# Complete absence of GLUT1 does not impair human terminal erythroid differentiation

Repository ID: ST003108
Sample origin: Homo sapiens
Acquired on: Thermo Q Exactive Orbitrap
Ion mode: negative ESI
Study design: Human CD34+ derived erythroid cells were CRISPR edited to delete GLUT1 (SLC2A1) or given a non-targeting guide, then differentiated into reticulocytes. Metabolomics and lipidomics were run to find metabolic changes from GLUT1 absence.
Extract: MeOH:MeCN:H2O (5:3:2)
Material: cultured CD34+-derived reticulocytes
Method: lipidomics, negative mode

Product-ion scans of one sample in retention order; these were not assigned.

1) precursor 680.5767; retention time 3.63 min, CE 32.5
```
{56.960, 78%}
{91.032, 83%}
{136.967, 100%}
{280.696, 100%}
{373.380, 100%}
{618.141, 98%}
```

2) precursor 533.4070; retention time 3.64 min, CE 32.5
```
{59.012, 100%}
{76.066, 10%}
{80.009, 11%}
{85.863, 11%}
{249.001, 13%}
{473.385, 68%}
```

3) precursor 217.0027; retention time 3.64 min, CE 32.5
```
{59.012, 100%}
{61.987, 61%}
{115.919, 2%}
{124.893, 2%}
{132.981, 3%}
{170.887, 31%}
{174.992, 40%}
{199.849, 2%}
{217.002, 18%}
```

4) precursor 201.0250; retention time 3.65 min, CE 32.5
```
{59.012, 100%}
{61.987, 5%}
{99.924, 4%}
{157.035, 7%}
{159.014, 4%}
{201.025, 13%}
```

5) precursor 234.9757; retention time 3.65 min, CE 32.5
```
{59.012, 100%}
{131.972, 2%}
{148.938, 3%}
{207.952, 6%}
```

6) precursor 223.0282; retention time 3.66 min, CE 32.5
```
{55.957, 3%}
{59.012, 16%}
{61.987, 23%}
{74.989, 6%}
{141.016, 6%}
{142.965, 6%}
{149.009, 5%}
{206.996, 5%}
{223.028, 100%}
```

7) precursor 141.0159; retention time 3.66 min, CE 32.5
```
{59.012, 100%}
```

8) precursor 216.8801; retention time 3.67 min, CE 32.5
```
{59.012, 100%}
{61.987, 70%}
{103.877, 2%}
{124.893, 2%}
{131.082, 2%}
{170.886, 37%}
{174.991, 39%}
{216.881, 4%}
```

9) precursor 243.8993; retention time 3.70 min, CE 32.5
```
{61.987, 100%}
{115.919, 4%}
{151.912, 2%}
{197.906, 31%}
{243.899, 13%}
```

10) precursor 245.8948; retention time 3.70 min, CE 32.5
```
{61.987, 100%}
{87.969, 3%}
{199.901, 33%}
{245.894, 10%}
```

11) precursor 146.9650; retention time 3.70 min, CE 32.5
```
{61.987, 100%}
```

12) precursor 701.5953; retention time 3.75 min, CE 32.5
```
{57.075, 10%}
{59.012, 100%}
{341.209, 13%}
{387.275, 35%}
{625.538, 27%}
{641.573, 75%}
```

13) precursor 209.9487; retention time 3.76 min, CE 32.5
```
{61.987, 100%}
{209.948, 41%}
```

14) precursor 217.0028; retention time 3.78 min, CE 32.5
```
{59.012, 100%}
{61.987, 71%}
{115.920, 3%}
{124.894, 2%}
{132.980, 3%}
{170.886, 41%}
{174.992, 38%}
{217.002, 17%}
```

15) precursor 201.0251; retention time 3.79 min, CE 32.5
```
{59.012, 100%}
{61.987, 11%}
{99.924, 4%}
{138.128, 3%}
{157.035, 8%}
{201.024, 20%}
```

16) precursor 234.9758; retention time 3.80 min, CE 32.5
```
{59.012, 100%}
{148.938, 3%}
{207.951, 7%}
```

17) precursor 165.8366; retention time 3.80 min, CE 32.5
```
{122.059, 4%}
{148.075, 3%}
{150.008, 3%}
{165.836, 100%}
```

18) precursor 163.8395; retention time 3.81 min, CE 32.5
```
{66.601, 2%}
{67.878, 3%}
{78.637, 2%}
{80.692, 3%}
{97.961, 3%}
{98.705, 3%}
{112.698, 3%}
{163.839, 100%}
```

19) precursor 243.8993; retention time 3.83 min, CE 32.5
```
{61.987, 100%}
{115.919, 3%}
{151.913, 2%}
{197.906, 33%}
{243.899, 12%}
```

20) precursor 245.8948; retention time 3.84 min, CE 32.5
```
{61.987, 100%}
{92.098, 3%}
{131.024, 3%}
{135.875, 3%}
{143.131, 3%}
{199.018, 3%}
{199.901, 27%}
{216.993, 3%}
{245.895, 13%}
```

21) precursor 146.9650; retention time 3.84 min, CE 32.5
```
{61.987, 100%}
```

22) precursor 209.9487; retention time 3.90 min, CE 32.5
```
{61.987, 100%}
{209.948, 42%}
```

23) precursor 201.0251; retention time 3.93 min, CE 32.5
```
{59.012, 100%}
{61.987, 13%}
{71.963, 2%}
{125.097, 3%}
{157.035, 9%}
{179.067, 2%}
{201.025, 17%}
```

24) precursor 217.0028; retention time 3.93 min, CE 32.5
```
{59.012, 100%}
{61.987, 74%}
{115.919, 3%}
{124.893, 3%}
{132.980, 4%}
{170.887, 41%}
{174.992, 37%}
{217.003, 19%}
```

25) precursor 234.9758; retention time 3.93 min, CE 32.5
```
{59.012, 100%}
{90.932, 2%}
{131.971, 3%}
{148.938, 3%}
{207.952, 5%}
```

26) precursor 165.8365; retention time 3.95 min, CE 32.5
```
{62.041, 2%}
{107.397, 2%}
{165.836, 100%}
```

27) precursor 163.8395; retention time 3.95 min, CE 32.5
```
{74.108, 2%}
{92.098, 2%}
{94.119, 3%}
{163.839, 100%}
```

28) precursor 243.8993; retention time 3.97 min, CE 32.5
```
{61.987, 100%}
{92.099, 2%}
{115.919, 3%}
{151.913, 3%}
{197.906, 32%}
{243.899, 14%}
```

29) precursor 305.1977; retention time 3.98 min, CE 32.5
```
{59.012, 15%}
{84.990, 7%}
{92.101, 9%}
{141.016, 17%}
{163.080, 9%}
{219.087, 100%}
{232.927, 7%}
{245.741, 7%}
{289.167, 42%}
{305.197, 79%}
```

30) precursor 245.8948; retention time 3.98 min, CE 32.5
```
{51.987, 3%}
{61.987, 100%}
{98.888, 3%}
{199.901, 28%}
{245.895, 14%}
```

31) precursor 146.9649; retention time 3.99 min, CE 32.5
```
{61.987, 100%}
```

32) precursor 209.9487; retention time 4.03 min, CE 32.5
```
{61.987, 100%}
{209.948, 42%}
```

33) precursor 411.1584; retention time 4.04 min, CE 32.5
```
{64.436, 69%}
{67.778, 80%}
{69.149, 71%}
{91.375, 96%}
{110.177, 81%}
{123.284, 86%}
{125.324, 88%}
{152.189, 89%}
{283.129, 100%}
{382.538, 85%}
```

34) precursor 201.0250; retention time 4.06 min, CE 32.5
```
{54.043, 2%}
{59.012, 100%}
{61.987, 18%}
{92.099, 3%}
{99.924, 4%}
{157.035, 7%}
{159.014, 3%}
{201.024, 16%}
```

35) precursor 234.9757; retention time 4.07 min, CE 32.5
```
{59.012, 100%}
{131.972, 3%}
{148.938, 3%}
{207.952, 7%}
```

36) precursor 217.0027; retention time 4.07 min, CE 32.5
```
{59.012, 100%}
{61.987, 63%}
{132.981, 4%}
{169.844, 2%}
{170.886, 35%}
{174.905, 2%}
{174.991, 36%}
{217.002, 19%}
```

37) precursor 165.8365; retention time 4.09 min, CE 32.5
```
{56.934, 2%}
{66.033, 2%}
{108.044, 2%}
{120.975, 2%}
{165.836, 100%}
```

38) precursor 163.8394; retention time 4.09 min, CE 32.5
```
{87.886, 2%}
{134.022, 3%}
{146.853, 2%}
{163.839, 100%}
```

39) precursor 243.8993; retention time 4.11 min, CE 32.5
```
{61.987, 100%}
{115.919, 2%}
{151.912, 3%}
{197.906, 33%}
{243.899, 14%}
```

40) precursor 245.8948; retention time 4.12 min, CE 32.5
```
{54.951, 3%}
{61.987, 100%}
{96.028, 3%}
{117.097, 3%}
{199.901, 35%}
{205.808, 4%}
{236.889, 4%}
{245.895, 15%}
```

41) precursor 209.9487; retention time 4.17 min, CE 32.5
```
{61.987, 100%}
{209.948, 47%}
```

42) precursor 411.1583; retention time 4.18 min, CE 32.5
```
{97.071, 79%}
{153.903, 84%}
{308.262, 100%}
{392.786, 88%}
```

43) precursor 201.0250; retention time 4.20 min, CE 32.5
```
{59.012, 100%}
{61.987, 13%}
{66.029, 2%}
{88.074, 2%}
{89.126, 2%}
{99.924, 4%}
{157.035, 8%}
{159.014, 3%}
{201.025, 16%}
```

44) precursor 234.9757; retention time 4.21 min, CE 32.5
```
{59.012, 100%}
{148.938, 4%}
{207.951, 6%}
```

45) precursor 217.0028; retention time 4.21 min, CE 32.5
```
{59.012, 100%}
{61.987, 64%}
{170.886, 31%}
{174.992, 34%}
{217.002, 18%}
```

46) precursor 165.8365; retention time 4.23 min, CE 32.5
```
{83.081, 2%}
{94.897, 2%}
{108.044, 2%}
{150.008, 4%}
{165.836, 100%}
```

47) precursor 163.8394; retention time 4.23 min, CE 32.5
```
{52.680, 1%}
{55.387, 2%}
{57.135, 2%}
{58.345, 2%}
{73.359, 2%}
{89.264, 2%}
{163.839, 100%}
```

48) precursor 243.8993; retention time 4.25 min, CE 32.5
```
{59.012, 3%}
{61.987, 100%}
{115.919, 4%}
{151.913, 2%}
{197.906, 32%}
{243.899, 15%}
```

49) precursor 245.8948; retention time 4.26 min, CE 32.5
```
{59.007, 3%}
{61.987, 100%}
{199.901, 29%}
{245.895, 16%}
```

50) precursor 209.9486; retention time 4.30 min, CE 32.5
```
{61.987, 100%}
{209.948, 41%}
```

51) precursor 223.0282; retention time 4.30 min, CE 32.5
```
{52.029, 5%}
{59.012, 30%}
{61.987, 22%}
{70.945, 7%}
{79.956, 6%}
{141.016, 12%}
{223.027, 100%}
```
